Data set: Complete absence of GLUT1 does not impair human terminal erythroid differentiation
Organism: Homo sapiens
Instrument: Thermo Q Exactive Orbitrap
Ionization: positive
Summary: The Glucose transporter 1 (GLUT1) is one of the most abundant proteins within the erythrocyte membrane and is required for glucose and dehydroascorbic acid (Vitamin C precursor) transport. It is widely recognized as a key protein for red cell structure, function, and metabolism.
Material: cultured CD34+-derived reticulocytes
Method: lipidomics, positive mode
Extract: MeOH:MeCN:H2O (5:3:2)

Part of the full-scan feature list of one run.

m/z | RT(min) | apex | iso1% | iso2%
241.1069 | 4.02 | 2.9e4 | - | -
234.1488 | 4.02 | 2.3e4 | - | -
453.2243 | 4.02 | 2.1e4 | - | -
412.1880 | 4.05 | 8.6e4 | - | -
139.0753 | 4.05 | 7.3e4 | - | -
131.1625 | 4.05 | 6.2e4 | - | -
202.9692 | 4.05 | 5.4e4 | - | -
448.9783 | 4.05 | 4.3e4 | - | -
462.2931 | 4.05 | 4.3e4 | - | -
376.1865 | 4.05 | 2.7e4 | - | -
139.0389 | 4.05 | 2.3e4 | - | -
209.1082 | 4.05 | 2.2e4 | - | -
139.1117 | 4.07 | 4.7e4 | - | -
214.1437 | 4.07 | 3.7e4 | - | -
433.0044 | 4.07 | 2.9e4 | - | -
270.1698 | 4.07 | 2.5e4 | - | -
181.1222 | 4.09 | 6.6e4 | - | -
449.2727 | 4.09 | 5.2e4 | - | -
180.1382 | 4.09 | 2.9e4 | - | -
241.2218 | 4.09 | 2.8e4 | - | -
165.1274 | 4.09 | 2.5e4 | - | -
357.2786 | 4.11 | 6.3e4 | - | -
223.0965 | 4.11 | 4.3e4 | - | -
643.3457 | 4.11 | 4.1e4 | - | -
450.2483 | 4.11 | 3.7e4 | - | -
281.1381 | 4.11 | 3.1e4 | - | -
152.0706 | 4.11 | 2.8e4 | - | -
207.1015 | 4.11 | 2.3e4 | - | -
538.3167 | 4.13 | 4.0e4 | - | -
304.1753 | 4.13 | 3.9e4 | - | -
502.2351 | 4.13 | 3.4e4 | - | -
315.1802 | 4.13 | 3.1e4 | - | -
237.0407 | 4.13 | 2.8e4 | - | -
234.1335 | 4.13 | 2.6e4 | - | -
249.1486 | 4.13 | 2.6e4 | - | -
311.2215 | 4.13 | 2.3e4 | - | -
441.1885 | 4.13 | 2.3e4 | - | -
239.2247 | 4.15 | 8.6e4 | - | -
274.2739 | 4.15 | 6.6e4 | - | -
193.1223 | 4.15 | 6.3e4 | - | -
325.2008 | 4.15 | 4.7e4 | - | -
257.1386 | 4.15 | 3.9e4 | - | -
493.2583 | 4.15 | 3.8e4 | - | -
387.1801 | 4.15 | 3.3e4 | - | -
448.2538 | 4.15 | 3.1e4 | - | -
151.0753 | 4.15 | 3.0e4 | - | -
283.1902 | 4.15 | 2.9e4 | - | -
259.1539 | 4.15 | 2.5e4 | - | -
240.1229 | 4.15 | 2.3e4 | - | -
762.4567 | 4.15 | 2.3e4 | - | -
422.2534 | 4.15 | 2.3e4 | - | -
301.1646 | 4.18 | 3.4e4 | - | -
243.1231 | 4.18 | 3.2e4 | - | -
177.0909 | 4.18 | 3.2e4 | - | -
704.5776 | 4.18 | 3.2e4 | - | -
168.1576 | 4.18 | 3.0e4 | - | -
410.3257 | 4.18 | 3.0e4 | - | -
512.4154 | 4.18 | 2.7e4 | - | -
153.0546 | 4.18 | 2.6e4 | - | -
546.3996 | 4.18 | 2.3e4 | - | -
306.1546 | 4.20 | 3.5e4 | - | -
414.1851 | 4.20 | 2.6e4 | - | -
394.2487 | 4.20 | 2.4e4 | - | -
434.2384 | 4.20 | 2.4e4 | - | -
355.2116 | 4.20 | 2.3e4 | - | -
186.9930 | 4.22 | 3.7e4 | - | -
218.0098 | 4.22 | 3.6e4 | - | -
189.0909 | 4.22 | 3.2e4 | - | -
191.1430 | 4.22 | 2.5e4 | - | -
396.1750 | 4.22 | 2.5e4 | - | -
329.1593 | 4.22 | 2.4e4 | - | -
173.0810 | 4.22 | 2.1e4 | - | -
165.0910 | 4.24 | 4.9e4 | - | -
284.1856 | 4.24 | 4.8e4 | - | -
175.1117 | 4.24 | 4.5e4 | - | -
159.1168 | 4.24 | 2.9e4 | - | -
326.3779 | 4.24 | 2.9e4 | - | -
175.9851 | 4.24 | 2.9e4 | - | -
149.1324 | 4.24 | 2.6e4 | - | -
135.1168 | 4.24 | 2.3e4 | - | -
227.1277 | 4.26 | 7.4e4 | - | -
197.1173 | 4.26 | 5.8e4 | - | -
141.0909 | 4.26 | 5.6e4 | - | -
182.1904 | 4.26 | 3.8e4 | - | -
257.2109 | 4.26 | 3.1e4 | - | -
211.0964 | 4.26 | 3.0e4 | - | -
216.1230 | 4.26 | 2.8e4 | - | -
394.1952 | 4.26 | 2.8e4 | - | -
252.1593 | 4.26 | 2.7e4 | - | -
454.2350 | 4.26 | 2.6e4 | - | -
252.1311 | 4.26 | 2.5e4 | - | -
285.2059 | 4.26 | 2.3e4 | - | -
161.0960 | 4.29 | 9.0e4 | - | -
137.0961 | 4.29 | 7.9e4 | - | -
210.0841 | 4.29 | 6.4e4 | - | -
457.1985 | 4.29 | 5.0e4 | - | -
158.1539 | 4.29 | 4.3e4 | - | -
237.1484 | 4.29 | 4.2e4 | - | -
225.1124 | 4.29 | 3.6e4 | - | -
307.1902 | 4.29 | 3.5e4 | - | -
215.1642 | 4.29 | 3.2e4 | - | -
200.1281 | 4.29 | 3.1e4 | - | -
379.1304 | 4.29 | 2.9e4 | - | -
283.1749 | 4.29 | 2.5e4 | - | -
282.2789 | 4.29 | 2.5e4 | - | -
194.1539 | 4.31 | 2.5e4 | - | -
397.1410 | 4.33 | 8.3e4 | - | -
198.1488 | 4.33 | 6.3e4 | - | -
278.1597 | 4.33 | 3.4e4 | - | -
471.2135 | 4.33 | 2.7e4 | - | -
439.1880 | 4.33 | 2.6e4 | - | -
180.1382 | 4.33 | 2.6e4 | - | -
376.2314 | 4.35 | 4.2e4 | - | -
316.1754 | 4.35 | 2.9e4 | - | -
499.2454 | 4.35 | 2.5e4 | - | -
170.1539 | 4.37 | 1.2e5 | - | -
186.9955 | 4.37 | 4.4e4 | - | -
277.1433 | 4.37 | 3.9e4 | - | -
245.1380 | 4.37 | 2.7e4 | - | -
464.9522 | 4.37 | 2.7e4 | - | -
244.1542 | 4.37 | 2.7e4 | - | -
193.1587 | 4.37 | 2.1e4 | - | -
259.1903 | 4.39 | 2.3e4 | - | -
484.3838 | 4.39 | 2.2e4 | - | -
750.5579 | 4.42 | 6.0e4 | - | -
262.1498 | 4.42 | 5.2e4 | - | -
235.1327 | 4.42 | 2.9e4 | - | -
161.1324 | 4.42 | 2.6e4 | - | -
172.0967 | 4.42 | 2.5e4 | - | -
163.0753 | 4.44 | 7.3e4 | - | -
269.1746 | 4.44 | 4.7e4 | - | -
213.1121 | 4.44 | 4.5e4 | - | -
239.1640 | 4.44 | 3.6e4 | - | -
327.1801 | 4.44 | 3.0e4 | - | -
433.0044 | 4.44 | 2.9e4 | - | -
299.1852 | 4.44 | 2.9e4 | - | -
183.1380 | 4.44 | 2.8e4 | - | -
546.3995 | 4.44 | 2.5e4 | - | -
321.2058 | 4.44 | 2.3e4 | - | -
366.9754 | 4.44 | 2.3e4 | - | -
629.1946 | 4.44 | 2.3e4 | - | -
415.2109 | 4.46 | 4.3e4 | - | -
362.2169 | 4.46 | 3.7e4 | - | -
236.1644 | 4.48 | 2.4e4 | - | -
248.0504 | 4.50 | 4.6e4 | - | -
285.2423 | 4.50 | 3.0e4 | - | -
332.2064 | 4.50 | 2.7e4 | - | -
229.1070 | 4.50 | 2.5e4 | - | -
318.1910 | 4.52 | 5.9e4 | - | -
231.0682 | 4.52 | 5.4e4 | - | -
181.1699 | 4.52 | 4.0e4 | - | -
418.2459 | 4.52 | 3.6e4 | - | -
226.1436 | 4.52 | 2.7e4 | - | -
254.1749 | 4.52 | 2.6e4 | - | -
178.1226 | 4.52 | 2.6e4 | - | -
355.2846 | 4.52 | 2.3e4 | - | -
228.1230 | 4.52 | 2.2e4 | - | -
135.0836 | 4.55 | 5.7e4 | - | -
156.1383 | 4.55 | 4.1e4 | - | -
149.0961 | 4.55 | 3.3e4 | - | -
339.1800 | 4.55 | 3.1e4 | - | -
277.1798 | 4.55 | 2.8e4 | - | -
424.3632 | 4.55 | 2.7e4 | - | -
383.2210 | 4.55 | 2.6e4 | - | -
721.4131 | 4.55 | 2.4e4 | - | -
255.1033 | 4.55 | 2.1e4 | - | -
239.1276 | 4.57 | 5.7e4 | - | -
295.2267 | 4.57 | 3.5e4 | - | -
257.1680 | 4.57 | 3.1e4 | - | -
422.2535 | 4.57 | 2.4e4 | - | -
169.0859 | 4.59 | 1.4e5 | - | -
486.2755 | 4.59 | 8.4e4 | - | -
288.0658 | 4.59 | 7.5e4 | - | -
437.2376 | 4.59 | 7.0e4 | - | -
177.1273 | 4.59 | 4.6e4 | - | -
241.1433 | 4.59 | 4.5e4 | - | -
253.1797 | 4.59 | 3.9e4 | - | -
276.1441 | 4.59 | 3.7e4 | - | -
230.1393 | 4.59 | 3.5e4 | - | -
299.1494 | 4.59 | 3.4e4 | - | -
234.1335 | 4.59 | 2.8e4 | - | -
404.2277 | 4.59 | 2.6e4 | - | -
132.1435 | 4.59 | 2.5e4 | - | -
285.2059 | 4.59 | 2.5e4 | - | -
198.1124 | 4.59 | 2.5e4 | - | -
270.1700 | 4.59 | 2.5e4 | - | -
252.0196 | 4.59 | 2.4e4 | - | -
193.0064 | 4.61 | 1.4e5 | - | -
212.0372 | 4.61 | 1.1e5 | - | -
334.1858 | 4.61 | 8.4e4 | - | -
202.0923 | 4.61 | 8.3e4 | - | -
208.1179 | 4.61 | 7.0e4 | - | -
190.1073 | 4.61 | 5.5e4 | - | -
283.1538 | 4.61 | 5.1e4 | - | -
221.1172 | 4.61 | 4.7e4 | - | -
199.0964 | 4.61 | 4.7e4 | - | -
295.1903 | 4.61 | 3.8e4 | - | -
269.1382 | 4.61 | 3.8e4 | - | -
311.2944 | 4.61 | 3.7e4 | - | -
171.0651 | 4.61 | 3.6e4 | - | -
